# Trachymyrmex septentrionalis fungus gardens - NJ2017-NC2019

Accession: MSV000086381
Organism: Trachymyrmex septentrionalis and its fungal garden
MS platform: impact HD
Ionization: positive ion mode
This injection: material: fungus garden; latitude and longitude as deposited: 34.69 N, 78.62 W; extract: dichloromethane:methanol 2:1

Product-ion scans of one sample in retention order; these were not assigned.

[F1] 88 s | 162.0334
162.0334 100
116.0235 45
89.0086 23
144.0198 18
117.0258 5
94.0349 4
134.0381 4
92.0178 3

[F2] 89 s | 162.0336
162.0340 100
116.0234 73
144.0213 26
89.0084 25
145.0243 9
90.0123 6
120.0186 5
117.0266 5
134.0371 4

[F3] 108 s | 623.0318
623.0315 100
540.0043 99
477.9860 37
558.0149 30
393.9646 23
455.9832 19
475.9907 18
413.9705 15
415.9673 12
331.9439 11

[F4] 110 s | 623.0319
623.0321 100
540.0045 84
477.9859 32
558.0148 27
393.9643 21
475.9898 19
455.9833 17
413.9713 11
331.9449 10
415.9676 10

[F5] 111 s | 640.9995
602.0266 100

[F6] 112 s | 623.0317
623.0313 100
540.0040 85
477.9851 32
558.0150 28
393.9636 20
475.9894 18
455.9836 16
413.9705 12
415.9661 10
331.9440 10

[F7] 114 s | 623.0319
623.0319 100
540.0045 87
477.9850 33
558.0155 30
475.9898 20
393.9647 20
455.9838 18
415.9654 12
413.9711 11
541.0074 10

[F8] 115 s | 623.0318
623.0320 100
540.0038 84
477.9854 33
558.0146 28
393.9644 21
455.9829 19
475.9897 18
413.9705 13
415.9677 11
331.9432 10

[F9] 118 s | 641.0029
602.0234 100
622.0331 21

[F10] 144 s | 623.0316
623.0314 100
540.0042 95
477.9851 35
558.0157 30
393.9644 24
475.9895 22
455.9829 19
415.9683 14
413.9716 14
541.0072 12

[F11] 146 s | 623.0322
623.0316 100
540.0044 96
477.9852 42
558.0149 33
475.9911 23
393.9636 22
455.9830 21
413.9702 15
415.9661 14
331.9445 13

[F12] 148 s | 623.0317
623.0319 100
540.0031 97
477.9854 35
558.0153 32
393.9637 20
475.9894 20
455.9831 20
413.9706 14
415.9677 12
331.9449 12

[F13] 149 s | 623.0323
623.0314 100
540.0039 100
477.9852 39
558.0146 31
475.9899 22
393.9637 20
455.9839 19
331.9447 14
413.9709 14
415.9671 13

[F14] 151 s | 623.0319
623.0317 100
540.0040 96
477.9852 38
558.0157 33
475.9892 24
393.9633 22
455.9832 19
415.9658 15
413.9701 14
331.9439 13

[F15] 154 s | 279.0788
124.0613 100
204.0256 66
108.0168 59
155.9891 54
186.0142 31
92.0202 25
213.0960 24
279.0783 13
122.0451 8
125.0634 7

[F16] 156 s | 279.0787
124.0613 100
108.0170 64
204.0257 51
155.9896 43
92.0196 27
186.0141 26
213.0963 19
279.0787 10
122.0458 9
125.0632 7

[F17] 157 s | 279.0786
124.0614 100
108.0170 70
204.0263 55
155.9898 42
92.0201 30
186.0140 27
213.0966 20
279.0786 11
122.0452 9
95.0316 7

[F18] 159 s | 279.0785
124.0611 100
108.0167 74
204.0268 46
155.9892 44
92.0201 34
186.0141 24
213.0960 20
122.0450 9
120.0552 9
279.0788 7

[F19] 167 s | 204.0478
162.0335 100
144.0217 35
116.0234 18
163.0370 7
89.0085 5

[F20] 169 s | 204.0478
162.0335 100
144.0213 35
116.0231 14
163.0363 9

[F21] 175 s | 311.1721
311.1720 100
120.0540 15
309.1534 5
103.0267 4
207.1224 3
309.1208 3
136.0545 2
167.0625 2
148.9922 2
93.0406 2

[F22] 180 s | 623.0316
623.0313 100
540.0044 91
477.9859 33
558.0144 28
475.9898 20
393.9648 19
455.9834 16
415.9669 13
541.0062 12
413.9703 11

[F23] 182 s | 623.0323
623.0318 100
540.0043 94
477.9857 35
558.0151 33
393.9640 22
475.9904 22
455.9827 22
413.9704 15
331.9441 13
415.9672 12

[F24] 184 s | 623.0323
623.0316 100
540.0042 91
477.9855 36
558.0152 28
475.9892 21
393.9640 20
455.9824 18
413.9702 14
415.9670 13
331.9449 11

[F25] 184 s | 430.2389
216.1064 100
159.0433 30
123.0917 14
115.0120 12
217.1086 11
430.2411 10
242.1247 5
176.0709 4
99.0164 4

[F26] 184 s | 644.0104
333.1220 100
207.0827 52
334.1247 33
355.1641 32
208.0845 23
644.0131 20
602.0193 10
356.1672 8
303.1090 7
335.1394 7

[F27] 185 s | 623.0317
623.0324 100
540.0042 85
477.9857 33
558.0153 28
475.9891 19
393.9638 19
455.9833 15
413.9713 12
415.9667 10
331.9443 10

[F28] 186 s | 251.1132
137.0352 100
109.0370 14
187.0941 12
81.0391 11
125.0338 11
133.0780 7
131.0574 7
147.0575 7
79.0236 6
121.0754 5

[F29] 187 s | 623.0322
623.0313 100
540.0035 78
477.9853 31
558.0141 26
475.9908 17
393.9630 15
455.9819 15
415.9666 10
413.9709 10
541.0053 9

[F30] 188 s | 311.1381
137.0359 100
233.1012 30
125.0346 22
109.0380 16
187.0938 13
309.1560 10
167.0866 9
107.0580 8
149.0717 7
205.1056 7

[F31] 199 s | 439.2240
439.2252 100
369.1818 11
437.2422 7
437.2187 6
370.1844 5
259.1548 4
145.0780 4
436.2486 3
147.0570 3
436.2085 3

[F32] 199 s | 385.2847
385.2859 100
383.1965 8
161.0696 7
119.0591 6
184.0532 6
159.0923 5
167.0504 5
145.0782 5
195.0848 5
255.1584 4

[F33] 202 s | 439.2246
439.2248 100
369.1800 11
437.2086 10
203.0331 5
259.1566 5
277.1634 4
370.1887 3
437.1682 2
193.0641 2
373.1626 2

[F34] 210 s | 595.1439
147.0212 100
287.0430 41
148.0247 10
288.0453 7
291.0736 5
119.0227 4

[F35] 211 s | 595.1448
147.0212 100
287.0434 69
288.0453 11
148.0251 10
119.0235 8

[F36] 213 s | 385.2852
385.2839 100
383.2677 11
343.1730 10
149.0754 8
107.0589 8
369.1544 7
283.1550 6
329.1577 6
173.1093 6
95.0556 5

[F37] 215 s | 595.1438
147.0211 100
287.0431 34
148.0243 21
184.0548 10
288.0500 8
593.3382 6
209.0647 6
592.3133 6
119.0270 5
373.1201 5

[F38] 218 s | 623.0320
623.0312 100
540.0041 89
477.9854 37
558.0146 32
475.9904 21
393.9642 20
455.9829 19
413.9704 13
331.9443 13
415.9676 12

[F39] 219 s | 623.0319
623.0316 100
540.0035 83
477.9853 34
558.0150 28
475.9892 19
455.9832 18
393.9642 18
415.9660 13
413.9705 12
541.0055 11

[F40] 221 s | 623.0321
623.0317 100
540.0041 89
477.9852 37
558.0152 31
475.9897 19
393.9639 18
455.9828 18
413.9706 15
415.9675 13
331.9441 11

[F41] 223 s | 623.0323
623.0321 100
540.0040 94
477.9858 36
558.0154 32
475.9895 20
393.9643 20
455.9837 18
415.9667 14
331.9444 12
413.9717 12

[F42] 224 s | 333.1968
331.0715 100
315.0393 100
316.0435 33
270.0389 23
287.0443 14
302.0320 14
301.0269 10
147.0592 7
286.0352 7
317.0466 6

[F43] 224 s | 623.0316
623.0318 100
540.0035 92
477.9855 36
558.0148 32
475.9897 24
393.9628 23
455.9839 21
413.9702 13
415.9670 13
541.0076 13

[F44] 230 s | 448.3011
448.3011 100
245.1002 4
233.0965 3
368.2506 3
386.2560 3
191.0492 3
351.1701 3
133.0753 2
190.1068 2
177.0707 2

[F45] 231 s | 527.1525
331.0722 100
332.0740 21
315.0404 11
316.0467 4

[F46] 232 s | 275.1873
121.0753 100
95.0562 32
173.1087 28
107.0576 27
105.0421 25
139.0880 24
229.1778 21
93.0407 21
109.0739 20
91.0242 17

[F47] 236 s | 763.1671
477.1120 100
147.0209 49
478.1162 27
763.1666 11
148.0244 7
169.0052 5
313.0594 5
479.1178 4

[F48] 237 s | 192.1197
119.0238 100
91.0239 41
109.0386 17
135.0174 8
192.1192 8
120.0251 8
89.0082 7
107.0217 5

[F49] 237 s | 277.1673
121.0754 100
123.0549 68
231.1588 35
109.0376 34
139.0885 31
173.1121 29
213.1475 27
95.0562 20
105.0419 16
277.1661 12

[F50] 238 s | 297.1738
145.0777 100
195.0986 60
236.1409 38
237.1479 29
282.1481 28
181.0826 27
251.1651 27
209.1156 25
297.1729 23
155.0637 19

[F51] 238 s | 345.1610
217.0694 100
243.0868 22
177.0346 20
253.1458 16
218.0728 14
299.1530 13
229.0719 12
157.0793 11
155.0638 10
143.0616 9

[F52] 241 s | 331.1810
203.0889 100
331.1798 22
171.0599 20
215.0896 17
145.0412 16
204.0925 14
159.0588 12
229.1061 10
267.1608 9
157.0792 8

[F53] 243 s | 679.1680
147.0213 100
287.0431 19
148.0254 10
119.0233 8

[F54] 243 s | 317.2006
187.0562 100
213.0737 26
317.2001 23
149.0733 20
188.0603 12
253.1801 11
199.0575 10
171.0602 9
159.0595 7
163.0898 7

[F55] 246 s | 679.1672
147.0210 100
287.0426 19
148.0244 11
119.0226 10
288.0480 5

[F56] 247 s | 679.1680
147.0212 100
287.0438 30
148.0244 12
119.0227 6

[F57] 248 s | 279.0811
201.0280 100
279.0808 76
219.0405 73
173.0312 14
220.0455 11
202.0311 10

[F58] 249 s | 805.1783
147.0210 100
519.1236 92
805.1790 26
520.1280 25
459.1021 17
355.0709 10
148.0254 8
169.0062 8
229.0312 7
521.1315 7

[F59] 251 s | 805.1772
519.1240 100
147.0213 58
520.1279 36
805.1769 17
148.0242 8
169.0051 7
459.1026 7
521.1297 6
373.0802 5
355.0705 5

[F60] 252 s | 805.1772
519.1234 100
147.0211 49
520.1277 25
805.1793 15
148.0247 6
521.1318 4
169.0050 4
459.0995 4
